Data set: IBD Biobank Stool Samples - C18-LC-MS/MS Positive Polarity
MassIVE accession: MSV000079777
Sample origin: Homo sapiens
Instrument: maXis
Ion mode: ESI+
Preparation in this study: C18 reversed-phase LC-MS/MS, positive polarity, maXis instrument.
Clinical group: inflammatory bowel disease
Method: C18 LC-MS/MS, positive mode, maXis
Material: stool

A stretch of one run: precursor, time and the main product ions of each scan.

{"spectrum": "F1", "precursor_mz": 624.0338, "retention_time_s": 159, "mass_to_charge": [289.9422, 331.9535, 393.9701, 413.9761, 415.9705, 455.9858, 475.9923, 477.9871, 540.0052, 541.0080, 558.0154, 622.0289, 624.0318], "intensity": [2, 3, 4, 3, 3, 4, 3, 5, 16, 2, 7, 100, 3]}

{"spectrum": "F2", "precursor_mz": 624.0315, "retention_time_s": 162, "mass_to_charge": [331.9539, 393.9701, 413.9763, 455.9846, 475.9921, 477.9892, 540.0048, 558.0159, 622.0284, 624.0357], "intensity": [2, 4, 3, 4, 4, 6, 12, 4, 100, 3]}

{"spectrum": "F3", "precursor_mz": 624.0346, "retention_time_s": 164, "mass_to_charge": [351.9561, 393.9696, 455.9873, 475.9917, 477.9895, 540.0052, 541.0054, 558.0157, 622.0289, 624.0324], "intensity": [2, 4, 2, 3, 7, 15, 2, 6, 100, 3]}

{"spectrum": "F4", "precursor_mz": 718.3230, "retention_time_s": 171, "mass_to_charge": [171.0741, 199.1059, 201.1228, 213.0854, 225.1263, 229.1173, 230.1254, 284.1225, 298.1366, 299.1400, 301.1421, 302.1347, 302.1726, 303.1347, 399.1844, 400.2234, 403.1774, 718.3196], "intensity": [21, 16, 48, 36, 16, 15, 16, 15, 16, 18, 17, 100, 23, 25, 28, 24, 47, 19]}

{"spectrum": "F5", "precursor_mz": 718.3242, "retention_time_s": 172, "mass_to_charge": [129.9975, 185.0886, 201.1224, 213.0863, 213.1242, 222.1238, 229.1160, 298.1400, 302.1330, 303.1391, 304.1429, 399.1889, 403.1869, 445.3603, 464.1758, 496.2390, 504.0672, 584.7864], "intensity": [5, 7, 33, 19, 6, 5, 8, 12, 100, 14, 6, 7, 14, 5, 7, 6, 5, 5]}

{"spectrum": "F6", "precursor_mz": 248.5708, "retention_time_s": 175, "mass_to_charge": [106.0296, 110.0692, 115.9569, 120.0818, 124.0390, 125.0394, 135.0867, 166.0460, 167.0542, 192.9677, 198.1237, 199.0060, 200.8976, 202.0855, 205.0390, 215.0274, 222.1478, 236.9784], "intensity": [14, 4, 8, 7, 100, 10, 4, 4, 5, 4, 4, 4, 4, 5, 4, 4, 5, 4]}

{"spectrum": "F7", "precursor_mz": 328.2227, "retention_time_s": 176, "mass_to_charge": [92.8629, 110.0718, 123.1197, 129.0993, 136.0402, 150.1870, 169.1302, 170.1410, 174.8111, 183.1509, 195.1107, 197.1261, 211.1422, 211.1913, 215.1399, 215.1693, 219.1068, 295.1654], "intensity": [9, 26, 10, 13, 10, 10, 17, 10, 11, 10, 14, 17, 9, 10, 100, 12, 10, 10]}

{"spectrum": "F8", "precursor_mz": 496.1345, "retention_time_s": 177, "mass_to_charge": [106.0280, 120.0824, 124.0385, 166.0552, 186.1155, 187.1060, 220.1062, 229.0591, 250.0682, 251.1466, 259.0876, 293.1574, 317.1574, 345.1499, 356.1539, 373.1031, 374.1030, 496.1368], "intensity": [29, 8, 100, 8, 8, 11, 10, 10, 17, 8, 10, 11, 8, 11, 8, 58, 10, 32]}

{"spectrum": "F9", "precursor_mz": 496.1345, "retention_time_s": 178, "mass_to_charge": [106.0285, 120.0818, 124.0392, 125.0423, 126.0541, 129.1052, 130.0481, 166.0574, 199.1058, 220.1092, 227.1033, 229.0593, 250.0686, 335.1728, 345.1525, 373.1023, 374.1047, 496.1322], "intensity": [58, 12, 100, 14, 10, 10, 9, 9, 9, 30, 12, 10, 20, 10, 9, 46, 16, 20]}

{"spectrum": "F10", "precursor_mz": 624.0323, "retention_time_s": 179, "mass_to_charge": [331.9547, 393.9699, 413.9778, 415.9725, 455.9856, 475.9918, 477.9891, 540.0048, 558.0168, 622.0292, 624.0325], "intensity": [2, 3, 3, 3, 2, 3, 6, 13, 5, 100, 3]}

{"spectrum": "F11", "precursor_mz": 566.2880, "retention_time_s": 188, "mass_to_charge": [110.0719, 126.0556, 132.0844, 136.0757, 138.0514, 171.1481, 199.1455, 204.0875, 223.1552, 234.1346, 286.1422, 291.1808, 330.1104, 373.1232, 391.1304, 415.1367, 449.2022, 480.2054], "intensity": [30, 100, 19, 18, 26, 21, 21, 30, 27, 21, 17, 18, 19, 49, 17, 24, 18, 20]}

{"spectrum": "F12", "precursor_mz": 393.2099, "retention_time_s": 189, "mass_to_charge": [114.0581, 116.0702, 120.0802, 183.1132, 185.0525, 212.0992, 218.1133, 227.0989, 230.0921, 231.1143, 273.1222, 277.1148, 279.1289, 309.1540, 311.1729, 337.2066, 347.1819, 393.2085], "intensity": [14, 16, 13, 18, 12, 13, 13, 12, 12, 13, 14, 11, 11, 13, 11, 11, 12, 100]}

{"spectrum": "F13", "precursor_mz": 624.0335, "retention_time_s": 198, "mass_to_charge": [331.9537, 393.9675, 413.9784, 455.9854, 475.9949, 477.9849, 540.0049, 558.0163, 622.0284, 624.0314], "intensity": [2, 2, 2, 3, 4, 7, 13, 4, 100, 2]}

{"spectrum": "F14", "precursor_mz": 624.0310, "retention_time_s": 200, "mass_to_charge": [331.9524, 351.9593, 393.9690, 455.9857, 475.9945, 477.9862, 540.0055, 541.0067, 558.0153, 622.0288], "intensity": [3, 3, 2, 2, 2, 6, 12, 2, 4, 100]}

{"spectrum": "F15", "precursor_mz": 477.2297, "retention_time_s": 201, "mass_to_charge": [110.0719, 115.0772, 136.0741, 142.0823, 159.0916, 165.0766, 171.1822, 173.1304, 187.1060, 195.1196, 201.1226, 240.1312, 257.1228, 312.1393, 327.1243, 351.1222, 404.8754, 477.2295], "intensity": [8, 6, 12, 6, 8, 5, 6, 9, 8, 5, 11, 6, 8, 6, 5, 7, 6, 100]}

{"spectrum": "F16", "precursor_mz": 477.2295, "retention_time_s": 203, "mass_to_charge": [110.0712, 120.0795, 145.1125, 146.0262, 156.0716, 169.1306, 187.1048, 197.1263, 215.1399, 233.1350, 235.1491, 262.1265, 339.2115, 346.1304, 353.1551, 358.6638, 445.1168, 477.2285], "intensity": [15, 6, 7, 6, 9, 13, 7, 7, 10, 11, 7, 6, 7, 9, 6, 7, 7, 100]}

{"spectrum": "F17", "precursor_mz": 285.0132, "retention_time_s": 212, "mass_to_charge": [92.0470, 108.0414, 109.0444, 130.0128, 132.0097, 156.0070, 157.0085, 158.0034], "intensity": [16, 100, 6, 20, 5, 90, 8, 3]}

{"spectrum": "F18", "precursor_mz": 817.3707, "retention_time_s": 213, "mass_to_charge": [156.0037, 201.1185, 213.0807, 229.1129, 284.1145, 286.1271, 298.1314, 383.1797, 384.1880, 399.1418, 399.1735, 401.1920, 402.1938, 502.2338, 553.2397, 589.2592, 700.2983, 817.3727], "intensity": [7, 18, 27, 13, 28, 9, 23, 11, 7, 10, 15, 100, 21, 10, 10, 9, 10, 9]}

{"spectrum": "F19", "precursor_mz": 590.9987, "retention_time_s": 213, "mass_to_charge": [116.0677, 187.1415, 213.1169, 213.9356, 215.1321, 229.1209, 285.0150, 287.0112, 306.9935, 307.9960, 308.9898, 309.9930, 325.0039, 340.9637, 358.9805], "intensity": [2, 3, 2, 2, 3, 2, 2, 2, 100, 17, 37, 4, 5, 3, 2]}

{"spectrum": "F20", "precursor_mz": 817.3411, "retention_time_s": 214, "mass_to_charge": [118.0814, 171.0631, 201.1110, 213.0747, 229.1028, 284.1053, 285.0016, 286.1208, 298.1185, 299.1230, 383.1678, 399.1592, 401.1755, 402.1789, 403.1812, 440.2198, 683.2674, 817.3336], "intensity": [10, 15, 14, 15, 23, 23, 10, 10, 22, 9, 11, 16, 100, 21, 10, 22, 12, 15]}

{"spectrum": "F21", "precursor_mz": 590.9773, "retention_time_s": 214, "mass_to_charge": [156.0003, 285.0002, 306.9835, 307.9838, 308.9790, 309.9840, 358.9641], "intensity": [5, 3, 100, 23, 31, 4, 3]}

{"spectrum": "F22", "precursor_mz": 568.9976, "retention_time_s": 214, "mass_to_charge": [92.0434, 108.0377, 130.0080, 156.0011, 157.0041, 157.9971, 285.0024, 286.0037, 286.9986], "intensity": [2, 8, 2, 100, 7, 5, 80, 14, 21]}

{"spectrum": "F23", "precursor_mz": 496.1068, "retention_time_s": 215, "mass_to_charge": [106.0226, 109.0255, 110.0666, 124.0312, 125.0337, 144.0599, 155.9986, 173.1190, 187.0942, 197.1178, 225.0867, 250.0585, 251.0598, 360.9711, 373.0812, 374.0841, 375.0880, 496.1107], "intensity": [30, 6, 6, 100, 8, 6, 12, 8, 10, 5, 6, 24, 6, 5, 91, 12, 8, 19]}

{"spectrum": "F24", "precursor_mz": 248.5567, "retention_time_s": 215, "mass_to_charge": [94.0586, 106.0231, 108.1174, 109.0217, 115.0512, 115.9530, 122.0174, 124.0317, 125.0358, 130.0128, 152.1335, 156.0019, 157.0738, 163.0186, 183.0669, 189.0323, 191.0561, 233.0495], "intensity": [2, 16, 2, 2, 2, 4, 3, 100, 11, 3, 2, 2, 2, 2, 2, 4, 3, 3]}

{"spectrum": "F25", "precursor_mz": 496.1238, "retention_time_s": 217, "mass_to_charge": [92.0487, 106.0261, 107.0318, 108.0384, 124.0362, 125.0362, 156.0111, 201.1206, 226.1196, 250.0638, 258.0617, 340.9645, 350.1772, 371.9873, 373.0948, 374.0990, 376.9983, 496.1294], "intensity": [10, 24, 12, 9, 100, 12, 13, 10, 8, 20, 8, 9, 11, 9, 91, 25, 14, 14]}

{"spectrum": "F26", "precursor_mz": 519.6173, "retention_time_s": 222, "mass_to_charge": [120.0787, 129.1012, 157.0947, 157.1390, 159.0898, 169.1013, 185.1637, 187.0836, 201.1231, 213.1592, 215.1383, 216.0936, 235.0606, 244.1278, 284.1245, 296.1241, 363.1727, 477.2423], "intensity": [73, 100, 50, 45, 98, 47, 99, 44, 57, 52, 60, 54, 41, 44, 42, 42, 44, 41]}

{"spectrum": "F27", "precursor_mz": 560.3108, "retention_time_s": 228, "mass_to_charge": [120.0750, 129.1010, 133.0860, 171.1118, 176.1037, 183.1573, 199.0649, 201.1246, 211.1466, 213.1578, 215.1391, 216.1414, 217.1236, 231.1108, 312.1917, 313.1938, 351.2081, 557.2205], "intensity": [6, 8, 10, 6, 9, 9, 6, 7, 6, 6, 63, 17, 8, 8, 100, 31, 6, 6]}

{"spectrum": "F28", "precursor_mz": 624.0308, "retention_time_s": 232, "mass_to_charge": [351.9597, 393.9686, 413.9767, 415.9716, 455.9873, 475.9943, 477.9876, 540.0040, 558.0157, 622.0289, 624.0336], "intensity": [2, 3, 3, 2, 3, 4, 6, 14, 5, 100, 3]}

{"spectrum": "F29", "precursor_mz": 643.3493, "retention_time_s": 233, "mass_to_charge": [136.0742, 138.0701, 221.1061, 229.1494, 254.1184, 257.1545, 286.1375, 293.8723, 294.1859, 302.1702, 339.2287, 439.1567, 443.1460, 452.1647, 535.2151, 618.3047, 636.3165, 643.3505], "intensity": [3, 2, 2, 3, 4, 2, 2, 3, 2, 2, 2, 2, 3, 2, 2, 3, 3, 100]}

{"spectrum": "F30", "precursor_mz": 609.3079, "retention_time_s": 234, "mass_to_charge": [136.0747, 146.0286, 149.0781, 153.0652, 201.1209, 225.1202, 228.1275, 246.1534, 279.2398, 371.8107, 374.2870, 400.8777, 406.1442, 468.1838, 474.1899, 483.7035, 490.2549, 609.3073], "intensity": [3, 2, 2, 4, 2, 2, 2, 2, 2, 2, 2, 2, 3, 2, 2, 2, 2, 100]}

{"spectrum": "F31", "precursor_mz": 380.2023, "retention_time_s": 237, "mass_to_charge": [101.0688, 110.0658, 120.0778, 129.0949, 142.1158, 143.1118, 168.1542, 187.1371, 188.1405, 195.0005, 202.0579, 205.0862, 250.1524, 254.9183, 259.8162, 312.1836, 313.1929, 331.1991], "intensity": [15, 16, 21, 19, 18, 33, 15, 100, 17, 13, 12, 28, 12, 13, 12, 15, 15, 13]}

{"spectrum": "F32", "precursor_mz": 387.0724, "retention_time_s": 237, "mass_to_charge": [118.0553, 119.0644, 120.0720, 136.0670, 146.0491, 151.0512, 164.0580, 165.0646, 166.0658, 270.0934, 387.0714], "intensity": [3, 7, 4, 2, 9, 3, 100, 23, 3, 3, 40]}

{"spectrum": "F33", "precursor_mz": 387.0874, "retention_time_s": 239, "mass_to_charge": [118.0596, 119.0674, 120.0780, 129.0983, 136.0717, 146.0539, 164.0638, 165.0275, 165.0704, 166.0795, 197.0885, 271.1078, 369.0796, 371.2041, 387.0868], "intensity": [6, 13, 5, 3, 2, 8, 100, 2, 17, 4, 2, 3, 2, 3, 35]}

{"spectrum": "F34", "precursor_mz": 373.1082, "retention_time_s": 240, "mass_to_charge": [95.0812, 106.0607, 132.0763, 133.0830, 134.0547, 135.0620, 136.0698, 137.0798, 150.0860, 151.0920, 152.0960, 219.0608, 231.1165, 240.1322, 355.0975, 356.1054, 357.1039, 373.1077], "intensity": [4, 3, 16, 3, 9, 13, 19, 3, 100, 30, 4, 3, 3, 4, 35, 5, 3, 44]}

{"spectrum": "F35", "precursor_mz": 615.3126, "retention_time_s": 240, "mass_to_charge": [157.0913, 167.0753, 173.1225, 185.0851, 186.0881, 201.1155, 202.1153, 203.1316, 229.1109, 270.1712, 280.1546, 281.1575, 290.1592, 298.1644, 387.2076, 388.2128, 395.1768, 508.2560], "intensity": [28, 56, 16, 73, 12, 65, 11, 18, 16, 12, 39, 14, 12, 24, 100, 26, 12, 11]}

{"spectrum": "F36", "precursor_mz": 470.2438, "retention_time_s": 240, "mass_to_charge": [101.0683, 130.0617, 132.0965, 177.0464, 183.1057, 184.1127, 197.1209, 199.1013, 206.1098, 211.1011, 215.1305, 227.0939, 228.1290, 229.1468, 242.1412, 243.1240, 327.1353, 358.1911], "intensity": [37, 20, 19, 53, 100, 39, 43, 32, 21, 22, 34, 26, 18, 27, 55, 51, 24, 19]}

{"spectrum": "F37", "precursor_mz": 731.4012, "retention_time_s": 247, "mass_to_charge": [132.1046, 144.0633, 201.1293, 203.0644, 229.1216, 334.1577, 355.1118, 374.6838, 425.1699, 477.5378, 488.1953, 497.2934, 515.1970, 564.0496, 567.6431, 613.2738, 711.4535, 731.4022], "intensity": [1, 2, 2, 1, 1, 1, 2, 1, 1, 1, 2, 1, 1, 1, 1, 1, 1, 100]}

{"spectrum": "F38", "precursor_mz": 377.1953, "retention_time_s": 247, "mass_to_charge": [120.0816, 124.0766, 130.0664, 141.1037, 165.0078, 180.1068, 207.0523, 217.1049, 217.1381, 229.1507, 263.1410, 279.1717, 309.1476, 331.1693, 336.1704, 349.1838, 374.6896, 375.1811], "intensity": [99, 51, 60, 61, 78, 53, 59, 65, 66, 64, 93, 68, 69, 62, 95, 57, 100, 96]}

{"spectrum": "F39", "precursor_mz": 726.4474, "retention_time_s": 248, "mass_to_charge": [99.0441, 101.0574, 133.0855, 145.0838, 177.1123, 178.1136, 189.1135, 221.1361, 222.1288, 233.1349, 265.1583, 277.1625, 302.1109, 378.1312, 464.5270, 694.3581, 709.4141, 726.4462], "intensity": [13, 17, 100, 18, 54, 15, 14, 44, 12, 16, 13, 23, 12, 12, 13, 12, 16, 31]}

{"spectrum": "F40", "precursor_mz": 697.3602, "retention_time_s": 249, "mass_to_charge": [166.0537, 173.1249, 177.0997, 178.1132, 201.1194, 230.0733, 265.1515, 371.1866, 384.1851, 402.2027, 454.1410, 492.2178, 521.5723, 536.1402, 564.2007, 591.6417, 685.1562, 697.3613], "intensity": [1, 1, 2, 2, 1, 2, 2, 1, 1, 2, 1, 1, 1, 1, 1, 1, 1, 100]}

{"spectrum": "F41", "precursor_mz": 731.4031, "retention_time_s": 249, "mass_to_charge": [115.0496, 139.0381, 155.1084, 205.0947, 213.1283, 215.1469, 265.0946, 316.1523, 355.1491, 365.2099, 384.1149, 463.0288, 467.0799, 488.1646, 504.4958, 504.5360, 551.1328, 731.4022], "intensity": [4, 4, 3, 4, 3, 4, 3, 4, 4, 3, 4, 3, 4, 3, 4, 3, 4, 100]}

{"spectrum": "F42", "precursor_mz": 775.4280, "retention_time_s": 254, "mass_to_charge": [59.9713, 172.1094, 208.0601, 245.1163, 267.1309, 326.2084, 400.1659, 483.1287, 511.3812, 559.4890, 597.8610, 635.6099, 644.0367, 686.1694, 699.0800, 705.6280, 757.2988, 775.4295], "intensity": [2, 2, 2, 2, 1, 2, 2, 1, 2, 1, 2, 1, 1, 1, 1, 2, 1, 100]}

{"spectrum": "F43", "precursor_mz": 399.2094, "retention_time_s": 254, "mass_to_charge": [180.0988, 189.0420, 233.0703, 260.0378, 263.0886, 277.0918, 281.0899, 285.1032, 287.0599, 305.1472, 349.1825, 361.1807, 374.1667, 394.2059, 396.2050, 396.7018, 397.1985, 399.2085], "intensity": [21, 31, 26, 20, 23, 20, 26, 22, 21, 21, 21, 21, 20, 23, 28, 39, 40, 100]}

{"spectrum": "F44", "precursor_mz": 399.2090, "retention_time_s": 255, "mass_to_charge": [110.0600, 149.1000, 152.0897, 154.0604, 173.0837, 180.1032, 182.0728, 196.0865, 213.1311, 249.0906, 251.7737, 286.1513, 313.0954, 393.2154, 396.7018, 397.1996, 397.6964, 399.2096], "intensity": [44, 50, 44, 61, 71, 60, 47, 44, 46, 44, 46, 46, 58, 51, 69, 49, 46, 100]}

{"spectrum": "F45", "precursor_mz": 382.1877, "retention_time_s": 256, "mass_to_charge": [96.0854, 105.0758, 140.9949, 151.0651, 152.0734, 180.1023, 193.0698, 198.0061, 239.0729, 261.1608, 263.1265, 295.1937, 313.2054, 331.1701, 347.1766, 349.1784, 355.0516, 382.1894], "intensity": [45, 60, 47, 48, 55, 51, 45, 66, 46, 48, 62, 66, 51, 57, 100, 65, 55, 78]}

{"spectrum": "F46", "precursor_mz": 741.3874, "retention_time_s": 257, "mass_to_charge": [125.0283, 128.0715, 150.0871, 159.0920, 201.1193, 260.1387, 272.1640, 277.1538, 282.1507, 283.1532, 291.0918, 316.1501, 355.0854, 428.1797, 575.2026, 582.0018, 622.1812, 741.3871], "intensity": [5, 5, 5, 6, 6, 6, 4, 5, 4, 5, 5, 6, 4, 5, 5, 5, 4, 100]}

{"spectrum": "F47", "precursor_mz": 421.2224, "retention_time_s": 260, "mass_to_charge": [124.0417, 130.1052, 169.1366, 180.1034, 189.0394, 222.1094, 230.1195, 301.1557, 302.1663, 305.1539, 361.1853, 393.1974, 398.1931, 417.2071, 418.2134, 418.7184, 419.2209, 421.2229], "intensity": [10, 10, 10, 15, 15, 9, 9, 17, 9, 9, 10, 9, 8, 9, 23, 14, 20, 100]}

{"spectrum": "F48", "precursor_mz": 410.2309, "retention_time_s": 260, "mass_to_charge": [110.0709, 133.0863, 134.0897, 177.1106, 223.0554, 261.1279, 288.1507, 303.1460, 305.1531, 306.1587, 317.1516, 322.2016, 339.2248, 349.1841, 351.1874, 361.1852, 393.2052, 405.2083], "intensity": [72, 88, 51, 49, 38, 71, 40, 48, 39, 51, 82, 38, 44, 73, 42, 100, 81, 77]}

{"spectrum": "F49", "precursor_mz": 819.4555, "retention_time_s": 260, "mass_to_charge": [116.0710, 129.1062, 131.0854, 140.0713, 164.0686, 180.1015, 193.0506, 337.6884, 391.0964, 516.0353, 546.5693, 551.1096, 554.4323, 564.7628, 610.4468, 662.6882, 662.8519, 819.4545], "intensity": [3, 3, 3, 3, 3, 3, 3, 3, 3, 3, 3, 3, 3, 3, 3, 3, 3, 100]}

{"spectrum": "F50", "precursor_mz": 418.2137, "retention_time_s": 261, "mass_to_charge": [110.0705, 120.0827, 124.0750, 145.0170, 171.0601, 180.1019, 189.0742, 207.0547, 233.0680, 251.0785, 321.1216, 321.1682, 339.1907, 343.1712, 393.2097, 396.2003, 405.2099, 418.2161], "intensity": [18, 20, 20, 16, 14, 18, 20, 14, 14, 20, 19, 16, 17, 15, 18, 21, 21, 100]}

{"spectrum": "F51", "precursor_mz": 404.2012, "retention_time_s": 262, "mass_to_charge": [102.0549, 112.0504, 113.0647, 124.0806, 154.0531, 181.0096, 207.0502, 224.9415, 225.0936, 228.0526, 258.0959, 271.0992, 277.0891, 305.2076, 331.1671, 391.1891, 401.6992, 404.2004], "intensity": [12, 13, 13, 12, 14, 14, 14, 13, 13, 13, 13, 17, 15, 14, 14, 15, 16, 100]}

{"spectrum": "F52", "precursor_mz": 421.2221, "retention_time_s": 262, "mass_to_charge": [132.0772, 138.0926, 154.0580, 166.0823, 173.1279, 180.0992, 184.0929, 193.0935, 254.1449, 294.1565, 295.1954, 301.1538, 313.1969, 319.1566, 331.2118, 418.2094, 419.2284, 421.2223], "intensity": [26, 39, 39, 41, 26, 71, 26, 34, 26, 42, 30, 40, 32, 33, 29, 39, 26, 100]}

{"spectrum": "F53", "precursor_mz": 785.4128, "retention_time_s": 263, "mass_to_charge": [106.0234, 126.0662, 171.1189, 183.1446, 299.1745, 306.1459, 312.1852, 334.9434, 393.2180, 402.0729, 420.1314, 423.0352, 473.1046, 478.1139, 622.0264, 635.0640, 696.1087, 785.4139], "intensity": [3, 3, 5, 4, 4, 3, 3, 3, 3, 3, 3, 3, 3, 3, 3, 3, 3, 100]}

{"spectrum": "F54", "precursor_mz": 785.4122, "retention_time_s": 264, "mass_to_charge": [125.0593, 133.0843, 180.1024, 187.1391, 243.0602, 300.1013, 314.9975, 336.1374, 391.4146, 425.1492, 433.1085, 444.7436, 503.7090, 518.5892, 546.1506, 578.6257, 706.4093, 785.4135], "intensity": [6, 6, 7, 6, 6, 7, 7, 7, 7, 7, 6, 6, 6, 6, 6, 6, 6, 100]}

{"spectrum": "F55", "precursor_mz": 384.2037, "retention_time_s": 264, "mass_to_charge": [99.0436, 122.0654, 133.0842, 165.1302, 166.0892, 176.1090, 188.1111, 198.0872, 227.0330, 251.0834, 277.0946, 279.1469, 281.0846, 295.1909, 301.1165, 313.2019, 361.2508, 384.1996], "intensity": [18, 19, 37, 20, 27, 21, 20, 18, 22, 27, 24, 20, 25, 20, 19, 30, 24, 100]}

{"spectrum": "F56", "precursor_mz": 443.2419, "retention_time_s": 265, "mass_to_charge": [129.1029, 136.0771, 180.1041, 189.0434, 207.0559, 213.1635, 251.0789, 289.0941, 305.1620, 317.1536, 343.1738, 349.1888, 393.2141, 396.1975, 418.7220, 440.2322, 440.7372, 443.2430], "intensity": [8, 8, 12, 10, 11, 7, 9, 9, 17, 13, 8, 13, 8, 8, 12, 26, 25, 100]}

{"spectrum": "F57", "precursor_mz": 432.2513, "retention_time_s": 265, "mass_to_charge": [120.0812, 129.1036, 132.0861, 133.0874, 145.0898, 159.0918, 177.1138, 194.1059, 203.0901, 217.1064, 277.0961, 305.1559, 317.1597, 349.1866, 361.1911, 393.2140, 405.2230, 406.2195], "intensity": [37, 33, 45, 100, 26, 27, 30, 24, 26, 61, 26, 63, 35, 49, 55, 97, 46, 27]}

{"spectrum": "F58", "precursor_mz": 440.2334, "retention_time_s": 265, "mass_to_charge": [119.0490, 133.0904, 189.0441, 218.1003, 233.0711, 261.1354, 263.0847, 277.1021, 317.1547, 349.1927, 351.1349, 361.1865, 362.1910, 393.2172, 405.2167, 418.2140, 437.2406, 440.2339], "intensity": [8, 9, 12, 7, 13, 10, 8, 9, 8, 10, 10, 8, 9, 18, 20, 14, 8, 100]}

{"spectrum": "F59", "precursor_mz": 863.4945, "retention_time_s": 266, "mass_to_charge": [134.0949, 164.0643, 187.0905, 203.1156, 229.8607, 236.1077, 279.1148, 369.1729, 439.9889, 445.2013, 469.1295, 472.5671, 587.0809, 634.3375, 645.0711, 680.5577, 694.7564, 863.4938], "intensity": [5, 4, 4, 4, 4, 4, 4, 6, 5, 6, 5, 5, 5, 5, 5, 5, 6, 100]}

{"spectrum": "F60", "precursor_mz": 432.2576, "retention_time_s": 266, "mass_to_charge": [120.0842, 126.0945, 133.0891, 152.1221, 159.0952, 160.1038, 177.1420, 180.1055, 203.1214, 217.1083, 223.1592, 285.1722, 289.1612, 305.1688, 349.1968, 361.1927, 393.2167, 405.2218], "intensity": [44, 46, 69, 32, 37, 33, 36, 38, 47, 38, 38, 31, 33, 60, 55, 69, 100, 77]}

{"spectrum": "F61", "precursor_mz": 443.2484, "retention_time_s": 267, "mass_to_charge": [120.0810, 171.1484, 231.0923, 233.0791, 255.8411, 261.1391, 263.0900, 284.1560, 299.1445, 304.1375, 322.1367, 331.1804, 342.2614, 393.2167, 395.2386, 440.2414, 440.7446, 443.2452], "intensity": [19, 22, 20, 19, 15, 32, 25, 26, 24, 18, 18, 19, 22, 23, 16, 39, 25, 100]}

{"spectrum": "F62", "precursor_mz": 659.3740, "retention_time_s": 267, "mass_to_charge": [120.0850, 147.0761, 157.0646, 159.0827, 171.1182, 175.0782, 203.0676, 226.1598, 228.1039, 229.1617, 230.1622, 246.1161, 268.1363, 286.1456, 301.1606, 413.2675, 472.3062, 559.3332], "intensity": [22, 18, 46, 18, 18, 30, 19, 25, 45, 100, 22, 27, 29, 22, 18, 16, 22, 19]}

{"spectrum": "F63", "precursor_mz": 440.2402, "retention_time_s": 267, "mass_to_charge": [124.0792, 133.0876, 180.1122, 208.1065, 219.0692, 239.1508, 299.1579, 305.1721, 312.1629, 316.1513, 317.1586, 331.2240, 349.1986, 356.1606, 393.2243, 417.5078, 418.2247, 440.2402], "intensity": [29, 15, 16, 17, 20, 15, 22, 15, 16, 18, 19, 19, 18, 15, 20, 15, 21, 100]}

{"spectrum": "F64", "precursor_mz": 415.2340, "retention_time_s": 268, "mass_to_charge": [99.0441, 130.0700, 132.0845, 136.0773, 159.0943, 170.0638, 172.0977, 177.1143, 180.1077, 192.1044, 239.1279, 301.1612, 305.1638, 336.2004, 347.1737, 375.2065, 391.1988, 393.2160], "intensity": [89, 64, 58, 82, 100, 50, 43, 51, 53, 47, 60, 45, 68, 44, 66, 100, 49, 87]}

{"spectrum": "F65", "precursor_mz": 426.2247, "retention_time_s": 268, "mass_to_charge": [110.0735, 111.0474, 124.0777, 180.1060, 181.1094, 201.1279, 251.0833, 260.1114, 275.1425, 289.1633, 302.1737, 303.1774, 365.1599, 391.2004, 420.2351, 423.2162, 424.2124, 426.2254], "intensity": [5, 8, 24, 100, 19, 7, 5, 6, 9, 5, 5, 12, 5, 5, 5, 6, 6, 27]}

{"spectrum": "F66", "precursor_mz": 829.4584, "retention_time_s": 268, "mass_to_charge": [113.0611, 133.0859, 222.1502, 274.1285, 279.0840, 364.0495, 433.1608, 498.9483, 534.9892, 540.2572, 562.1010, 584.8630, 607.2878, 624.0717, 673.5398, 689.1363, 808.4675, 829.4597], "intensity": [4, 4, 4, 4, 4, 4, 4, 4, 4, 4, 4, 4, 4, 4, 4, 6, 4, 100]}

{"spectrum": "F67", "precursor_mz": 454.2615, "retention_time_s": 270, "mass_to_charge": [99.0411, 101.0592, 133.0863, 177.1142, 189.1117, 203.0550, 215.1354, 261.1321, 305.1612, 317.1605, 349.1849, 375.1976, 393.2108, 394.2177, 405.2134, 437.2420, 438.2325, 449.2355], "intensity": [31, 51, 71, 36, 31, 32, 30, 39, 43, 26, 82, 28, 89, 34, 55, 100, 34, 68]}

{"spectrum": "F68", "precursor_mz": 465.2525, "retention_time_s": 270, "mass_to_charge": [159.0735, 163.0262, 199.1082, 233.0713, 277.1005, 289.0901, 317.1583, 321.1303, 349.1853, 361.1855, 393.2145, 405.2092, 437.2365, 449.2367, 462.2465, 462.7445, 463.2530, 465.2505], "intensity": [5, 6, 5, 6, 6, 4, 5, 5, 5, 13, 7, 6, 6, 6, 34, 24, 6, 100]}

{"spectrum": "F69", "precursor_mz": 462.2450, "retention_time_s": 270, "mass_to_charge": [133.0859, 163.0298, 177.1108, 189.0466, 233.0700, 261.1323, 277.0990, 305.1607, 317.1584, 349.1872, 361.1853, 393.2139, 405.2093, 409.2148, 437.2332, 440.7312, 449.2361, 462.2447], "intensity": [12, 10, 11, 11, 14, 10, 24, 20, 11, 18, 15, 21, 15, 9, 10, 12, 13, 100]}

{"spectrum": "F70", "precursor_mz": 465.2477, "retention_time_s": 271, "mass_to_charge": [136.0716, 159.0919, 161.0661, 193.0614, 217.1114, 277.0934, 303.1272, 305.1547, 361.1852, 393.2035, 405.2008, 437.2367, 440.2295, 449.2297, 462.2357, 462.7381, 463.2536, 465.2481], "intensity": [17, 12, 16, 13, 15, 11, 12, 24, 13, 11, 12, 14, 12, 14, 83, 30, 14, 100]}

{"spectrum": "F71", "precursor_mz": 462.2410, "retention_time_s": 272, "mass_to_charge": [120.0816, 136.0703, 144.0756, 183.1148, 207.0607, 208.1030, 233.0677, 263.0938, 305.1511, 308.1095, 349.1882, 365.1433, 393.2112, 437.2331, 438.2502, 440.2279, 449.2317, 462.2410], "intensity": [22, 20, 17, 17, 20, 19, 26, 17, 18, 21, 32, 26, 32, 24, 17, 23, 19, 100]}

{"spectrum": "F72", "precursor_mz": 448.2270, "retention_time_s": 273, "mass_to_charge": [124.0389, 124.0787, 158.0631, 162.0692, 180.0960, 205.0945, 228.1395, 252.0797, 272.0720, 274.0592, 290.1055, 295.1909, 303.1815, 349.1741, 393.2133, 424.2166, 446.2206, 448.2256], "intensity": [12, 8, 12, 8, 10, 8, 8, 12, 8, 9, 9, 10, 14, 11, 9, 8, 14, 100]}

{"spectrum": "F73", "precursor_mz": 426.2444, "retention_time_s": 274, "mass_to_charge": [111.0489, 137.1134, 144.0767, 155.0677, 166.0858, 177.1102, 180.1020, 187.0032, 187.1473, 189.0428, 233.0661, 236.1009, 270.1377, 287.0631, 303.1677, 332.2239, 333.1920, 410.1842], "intensity": [47, 19, 18, 26, 32, 20, 100, 17, 20, 20, 24, 18, 17, 17, 21, 20, 20, 18]}

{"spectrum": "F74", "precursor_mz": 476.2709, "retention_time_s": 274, "mass_to_charge": [120.0790, 133.0867, 145.0847, 177.1100, 229.1531, 230.1575, 261.1317, 269.0804, 273.1387, 305.1572, 306.1553, 339.2172, 349.1817, 357.1220, 393.2086, 405.2096, 437.2370, 449.2345], "intensity": [25, 18, 18, 12, 100, 23, 13, 9, 9, 21, 9, 9, 25, 11, 24, 12, 21, 14]}
